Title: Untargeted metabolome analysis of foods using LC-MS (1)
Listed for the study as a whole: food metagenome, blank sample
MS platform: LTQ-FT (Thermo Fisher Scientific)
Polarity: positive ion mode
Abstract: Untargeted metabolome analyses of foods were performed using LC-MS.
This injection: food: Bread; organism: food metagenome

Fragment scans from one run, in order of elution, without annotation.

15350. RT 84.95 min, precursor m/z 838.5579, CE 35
346.793 (3), 653.559 (100), 778.629 (4)

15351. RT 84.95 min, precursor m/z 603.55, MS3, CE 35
166.692 (13), 245.115 (37), 247.269 (16), 263.224 (17), 265.108 (50), 319.394 (100), 321.023 (11), 325.367 (11), 337.464 (8), 341.182 (7), 342.130 (23), 431.395 (12), 494.066 (11), 529.931 (34), 547.521 (15)

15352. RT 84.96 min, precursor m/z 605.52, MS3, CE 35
171.632 (25), 187.972 (39), 213.162 (100), 224.479 (52), 242.471 (18), 245.064 (67), 266.508 (21), 267.332 (38), 287.502 (43), 319.136 (18), 321.657 (21), 324.526 (53), 384.577 (38)

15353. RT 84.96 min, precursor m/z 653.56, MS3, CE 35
185.123 (14), 295.697 (13), 329.215 (36), 341.536 (100), 439.626 (18)

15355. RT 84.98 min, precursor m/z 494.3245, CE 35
183.994 (19), 476.390 (100)

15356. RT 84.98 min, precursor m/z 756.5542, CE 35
465.844 (11), 494.390 (10), 496.454 (17), 500.306 (90), 547.110 (17), 548.103 (4), 565.442 (10), 579.414 (7), 614.657 (92), 615.588 (100), 625.473 (15), 631.435 (5), 654.406 (21), 690.908 (16), 726.629 (17), 738.250 (41)

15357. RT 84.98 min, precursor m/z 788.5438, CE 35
603.482 (54), 604.508 (100)

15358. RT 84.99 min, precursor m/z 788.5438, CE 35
603.582 (25), 604.496 (37), 605.542 (100)

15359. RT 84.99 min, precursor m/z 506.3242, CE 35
170.079 (100), 171.035 (17), 227.160 (6), 337.287 (18), 338.380 (75), 463.675 (3), 476.216 (4), 488.898 (29), 489.543 (32)

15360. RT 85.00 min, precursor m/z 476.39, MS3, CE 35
162.980 (5), 181.054 (100), 219.235 (3), 275.081 (3), 293.203 (5), 417.250 (84)

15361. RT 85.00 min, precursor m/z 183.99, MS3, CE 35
59.694 (13), 86.006 (100), 94.628 (6), 124.946 (53), 166.147 (29)

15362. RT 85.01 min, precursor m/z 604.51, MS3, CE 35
179.096 (10), 188.960 (29), 196.813 (20), 243.921 (17), 244.922 (7), 247.423 (18), 250.926 (11), 263.129 (17), 265.268 (72), 268.220 (13), 273.132 (13), 302.506 (10), 319.681 (100), 321.302 (38), 325.531 (21), 335.146 (14), 341.695 (61), 342.400 (26), 462.332 (12), 466.935 (17), 528.850 (44), 530.059 (14)

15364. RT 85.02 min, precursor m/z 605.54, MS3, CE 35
185.173 (13), 265.335 (8), 280.306 (34), 301.145 (12), 531.742 (100)

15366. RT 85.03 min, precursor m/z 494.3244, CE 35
184.047 (18), 476.354 (100)

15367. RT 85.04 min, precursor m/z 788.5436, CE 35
603.519 (100), 604.515 (72)

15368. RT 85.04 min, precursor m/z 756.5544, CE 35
251.227 (56), 365.134 (17), 404.998 (33), 440.939 (20), 450.156 (7), 478.562 (68), 496.367 (16), 500.283 (86), 518.332 (47), 529.764 (15), 614.611 (100), 615.425 (73), 628.575 (9), 667.168 (24), 671.924 (28), 680.800 (41), 696.374 (50), 698.770 (7), 737.276 (38)

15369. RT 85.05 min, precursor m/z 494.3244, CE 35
183.998 (27), 476.391 (41), 477.357 (100)

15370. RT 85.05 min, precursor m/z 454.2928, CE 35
313.292 (60), 393.247 (3), 436.257 (100)

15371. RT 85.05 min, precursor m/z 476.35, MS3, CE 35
180.959 (100), 198.970 (3), 257.208 (4), 281.273 (5), 293.322 (12), 417.319 (69)

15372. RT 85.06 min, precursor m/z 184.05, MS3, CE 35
55.653 (4), 59.776 (5), 85.947 (100), 124.970 (39), 166.101 (28), 175.964 (8)

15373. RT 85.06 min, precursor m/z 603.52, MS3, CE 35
173.025 (30), 263.272 (100), 265.106 (44), 277.431 (15), 285.171 (16), 288.978 (10), 319.511 (29), 529.894 (41), 547.318 (15), 578.680 (16)

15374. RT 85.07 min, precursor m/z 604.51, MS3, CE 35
177.356 (23), 189.337 (57), 203.093 (21), 245.286 (10), 247.102 (62), 251.282 (8), 261.180 (40), 263.130 (51), 264.353 (14), 265.359 (71), 266.534 (75), 267.354 (19), 301.314 (17), 302.601 (38), 319.332 (70), 321.425 (86), 335.406 (25), 341.339 (100), 342.276 (77), 399.759 (11), 400.899 (10), 529.856 (72)

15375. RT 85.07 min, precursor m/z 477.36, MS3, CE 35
162.872 (17), 181.023 (98), 181.895 (48), 276.468 (19), 294.159 (10), 383.110 (12), 417.482 (20), 418.329 (100)

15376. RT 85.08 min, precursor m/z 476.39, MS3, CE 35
135.130 (3), 181.112 (100), 182.017 (27), 417.214 (51), 418.317 (37)

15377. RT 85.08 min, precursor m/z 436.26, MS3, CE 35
282.143 (6), 393.206 (100), 418.269 (14)

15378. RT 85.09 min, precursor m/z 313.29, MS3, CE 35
93.108 (6), 94.979 (28), 97.008 (4), 109.097 (19), 112.810 (4), 122.934 (26), 136.874 (17), 138.363 (6), 139.108 (6), 142.081 (4), 165.243 (5), 197.222 (5), 215.242 (9), 219.398 (26), 220.874 (6), 239.076 (59), 257.284 (100)

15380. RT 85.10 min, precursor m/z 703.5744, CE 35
364.218 (5), 577.566 (3), 626.372 (4), 673.246 (4), 685.553 (100)

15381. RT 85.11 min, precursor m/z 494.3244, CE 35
184.086 (19), 476.445 (100)

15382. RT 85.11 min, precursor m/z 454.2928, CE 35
313.295 (48), 393.199 (4), 436.245 (100)

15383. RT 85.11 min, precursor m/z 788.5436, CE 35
603.617 (42), 604.593 (100), 690.589 (3)

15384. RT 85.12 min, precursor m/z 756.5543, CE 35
394.298 (7), 431.273 (14), 455.205 (9), 476.401 (13), 478.518 (60), 487.818 (8), 496.418 (37), 499.317 (21), 500.576 (73), 518.453 (55), 520.514 (32), 605.001 (17), 613.466 (9), 614.528 (100), 615.551 (92), 726.711 (12), 738.415 (63)

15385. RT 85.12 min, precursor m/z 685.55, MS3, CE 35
502.630 (43), 626.283 (100)

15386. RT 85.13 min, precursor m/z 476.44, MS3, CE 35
135.152 (3), 163.094 (6), 180.987 (100), 198.844 (7), 219.200 (12), 237.136 (10), 417.311 (76)

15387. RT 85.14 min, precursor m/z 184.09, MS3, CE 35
60.014 (5), 85.973 (100), 124.993 (56)

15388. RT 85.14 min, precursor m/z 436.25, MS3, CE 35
282.574 (4), 393.182 (100), 418.188 (4)

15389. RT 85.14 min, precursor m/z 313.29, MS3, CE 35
94.924 (45), 96.999 (8), 108.993 (38), 110.981 (9), 116.853 (4), 123.013 (39), 124.947 (5), 136.943 (27), 138.847 (15), 164.951 (8), 177.049 (10), 187.074 (6), 199.043 (6), 219.266 (7), 237.323 (24), 238.875 (72), 257.174 (100), 257.777 (5), 295.395 (18), 297.889 (6)

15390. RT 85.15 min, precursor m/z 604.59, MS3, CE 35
189.952 (11), 245.241 (26), 247.183 (25), 263.022 (36), 263.798 (9), 265.361 (100), 266.349 (56), 267.129 (14), 278.508 (8), 284.088 (11), 288.297 (21), 302.317 (6), 319.453 (26), 320.466 (40), 336.444 (19), 341.438 (6), 530.303 (26), 548.482 (17), 568.598 (11), 585.667 (14)

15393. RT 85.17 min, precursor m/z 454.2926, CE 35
313.379 (42), 393.112 (4), 436.175 (100)

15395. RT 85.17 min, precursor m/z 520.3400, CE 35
184.025 (75), 502.415 (100)

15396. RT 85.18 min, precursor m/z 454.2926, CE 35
313.323 (55), 314.367 (21), 393.201 (4), 436.199 (100), 437.186 (49)

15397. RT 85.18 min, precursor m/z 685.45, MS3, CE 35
242.989 (28), 502.450 (19), 626.254 (100)

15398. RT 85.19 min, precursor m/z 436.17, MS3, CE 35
282.423 (4), 313.278 (3), 393.154 (100), 418.382 (3)

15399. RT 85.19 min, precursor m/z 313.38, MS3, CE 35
93.066 (6), 95.052 (43), 96.979 (18), 109.110 (46), 110.795 (11), 113.162 (10), 120.951 (8), 123.121 (7), 125.148 (9), 131.194 (8), 137.057 (20), 151.112 (6), 153.176 (9), 159.101 (4), 163.214 (10), 177.050 (22), 184.992 (11), 195.151 (4), 219.216 (12), 220.870 (6), 239.051 (46), 257.259 (100)

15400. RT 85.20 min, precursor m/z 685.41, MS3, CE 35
502.580 (54), 626.713 (100)

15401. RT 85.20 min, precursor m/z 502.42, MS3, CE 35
443.325 (100)

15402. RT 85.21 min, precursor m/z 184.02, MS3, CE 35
60.028 (7), 86.002 (100), 124.970 (44), 165.899 (9)

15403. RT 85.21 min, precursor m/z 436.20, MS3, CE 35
356.146 (5), 393.149 (100)

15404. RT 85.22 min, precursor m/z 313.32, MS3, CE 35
94.893 (15), 97.006 (10), 109.003 (27), 122.966 (11), 137.021 (16), 142.952 (3), 149.191 (14), 151.238 (7), 165.204 (8), 173.122 (6), 187.280 (7), 219.332 (4), 221.276 (26), 239.147 (48), 257.185 (100)

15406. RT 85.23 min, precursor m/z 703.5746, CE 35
577.717 (3), 626.510 (10), 685.579 (100)

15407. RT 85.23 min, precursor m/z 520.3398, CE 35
184.010 (82), 502.385 (100)

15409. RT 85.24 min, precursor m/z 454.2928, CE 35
313.311 (43), 314.366 (4), 393.216 (4), 436.149 (100), 437.268 (8)

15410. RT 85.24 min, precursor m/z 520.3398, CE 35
184.006 (80), 185.119 (6), 502.438 (100), 503.434 (43)

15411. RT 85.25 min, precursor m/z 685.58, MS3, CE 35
236.487 (5), 425.775 (11), 502.534 (30), 626.551 (100)

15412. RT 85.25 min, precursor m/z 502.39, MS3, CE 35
163.076 (3), 443.350 (100)

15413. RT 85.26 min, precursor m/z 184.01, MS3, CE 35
59.859 (7), 85.931 (100), 94.923 (4), 124.948 (35), 166.111 (11)

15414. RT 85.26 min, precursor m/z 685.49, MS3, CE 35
227.482 (20), 236.364 (15), 264.202 (14), 280.739 (7), 340.394 (6), 502.645 (100), 619.043 (14), 626.219 (88), 626.911 (23)

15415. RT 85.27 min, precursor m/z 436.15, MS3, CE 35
282.529 (5), 393.168 (100), 418.248 (9)

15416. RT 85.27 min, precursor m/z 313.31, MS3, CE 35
95.017 (49), 97.042 (25), 103.075 (10), 107.098 (9), 108.948 (51), 120.933 (5), 122.973 (20), 125.014 (7), 135.150 (7), 136.723 (10), 151.036 (11), 157.150 (3), 165.029 (8), 171.204 (5), 172.937 (5), 204.270 (5), 221.309 (26), 237.286 (3), 239.043 (40), 257.300 (100), 273.202 (4)

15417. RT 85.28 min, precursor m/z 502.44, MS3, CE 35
181.096 (4), 443.284 (100), 444.231 (17)

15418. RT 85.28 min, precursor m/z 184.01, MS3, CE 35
59.953 (10), 85.990 (100), 124.936 (48), 166.063 (5)

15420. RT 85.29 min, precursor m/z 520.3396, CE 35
183.995 (93), 502.400 (100)

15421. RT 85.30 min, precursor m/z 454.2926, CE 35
313.305 (45), 314.303 (31), 393.238 (5), 436.217 (100), 437.276 (66)

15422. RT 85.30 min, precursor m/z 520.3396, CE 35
183.975 (100), 185.103 (21), 502.452 (84), 503.400 (87)
